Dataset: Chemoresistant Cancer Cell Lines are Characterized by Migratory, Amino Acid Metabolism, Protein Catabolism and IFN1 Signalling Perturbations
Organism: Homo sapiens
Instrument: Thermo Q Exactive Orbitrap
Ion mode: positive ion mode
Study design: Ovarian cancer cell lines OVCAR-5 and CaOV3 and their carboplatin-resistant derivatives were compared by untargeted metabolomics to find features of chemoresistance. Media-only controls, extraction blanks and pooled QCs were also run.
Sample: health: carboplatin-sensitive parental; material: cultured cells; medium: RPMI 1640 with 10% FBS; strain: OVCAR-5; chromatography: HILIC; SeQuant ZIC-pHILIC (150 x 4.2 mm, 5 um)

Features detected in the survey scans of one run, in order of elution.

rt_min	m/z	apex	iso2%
4.52	241.142	1.1e6	-
4.52	219.080	1.0e6	-
4.52	130.086	1.0e6	-
4.52	275.106	1.0e6	-
4.52	116.071	9.6e5	-
4.52	514.250	8.4e5	-
4.52	218.084	8.2e5	-
4.52	141.091	6.5e5	-
4.52	224.092	6.5e5	-
4.53	160.097	1.5e6	-
4.53	380.174	1.1e6	-
4.53	100.112	9.4e5	-
4.53	296.135	7.9e5	-
4.53	670.901	6.9e5	-
4.53	260.186	6.1e5	-
4.53	394.191	6.0e5	-
4.55	267.145	1.7e6	-
4.55	581.967	1.4e6	-
4.55	170.118	1.3e6	-
4.55	209.165	1.3e6	-
4.55	518.045	1.2e6	-
4.55	478.108	1.2e6	-
4.55	517.039	8.5e5	-
4.55	520.042	6.9e5	-
4.56	178.086	3.1e6	-
4.58	144.967	1.3e6	-
4.58	188.128	1.3e6	-
4.58	619.988	1.0e6	106
4.58	173.128	8.3e5	-
4.58	168.123	7.3e5	-
4.58	149.133	7.1e5	-
4.58	253.128	6.3e5	-
4.59	381.297	3.0e6	-
4.59	353.266	2.1e6	-
4.59	270.155	1.5e6	-
4.59	172.116	1.1e6	-
4.61	144.934	9.1e5	-
4.61	308.569	8.3e5	-
4.64	145.001	2.0e6	-
4.64	144.959	1.9e6	-
4.64	91.054	1.3e6	-
4.64	87.397	6.5e5	-
4.65	190.108	1.2e6	-
4.65	697.524	1.1e6	-
4.65	158.081	9.5e5	-
4.65	174.058	8.5e5	-
4.65	206.084	7.8e5	-
4.65	422.184	6.3e5	-
4.67	355.223	2.1e6	-
4.67	144.963	1.1e6	-
4.67	295.017	1.1e6	-
4.67	150.112	8.0e5	-
4.67	150.058	7.3e5	-
4.67	330.124	7.1e5	-
4.67	396.218	6.2e5	-
4.67	212.116	6.1e5	-
4.68	144.066	1.8e6	-
4.68	121.958	7.7e5	-
4.68	800.613	6.0e5	-
4.70	146.968	1.0e6	-
4.70	137.071	8.9e5	-
4.70	783.570	8.4e5	-
4.70	617.405	8.2e5	-
4.71	395.215	2.5e6	-
4.71	389.812	9.3e5	-
4.71	87.511	9.0e5	-
4.71	354.120	5.7e5	-
4.73	418.291	1.7e6	-
4.73	253.991	1.2e6	-
4.73	214.100	9.9e5	-
4.73	236.073	9.4e5	-
4.73	436.235	7.4e5	-
4.73	144.102	6.3e5	-
4.73	593.642	6.0e5	-
4.75	104.071	1.8e6	-
4.75	145.030	1.2e6	-
4.75	435.155	8.3e5	-
4.75	146.959	8.2e5	-
4.76	773.624	2.0e6	-
4.76	255.989	8.9e5	-
4.76	249.185	6.4e5	-
4.76	322.833	6.0e5	-
4.76	642.603	5.7e5	-
4.78	324.830	7.7e5	-
4.79	616.406	2.6e6	-
4.81	141.114	3.3e6	-
4.81	203.164	1.9e6	-
4.81	637.385	1.3e6	-
4.81	184.097	6.8e5	-
4.82	210.899	1.2e6	-
4.82	166.980	6.2e5	-
4.84	144.973	3.0e6	-
4.84	162.984	1.1e6	-
4.84	467.196	9.8e5	-
4.84	769.591	8.7e5	-
4.84	382.301	8.2e5	-
4.84	462.850	7.6e5	-
4.85	112.087	3.2e6	-
4.85	224.128	1.1e6	-
4.85	194.118	1.1e6	-
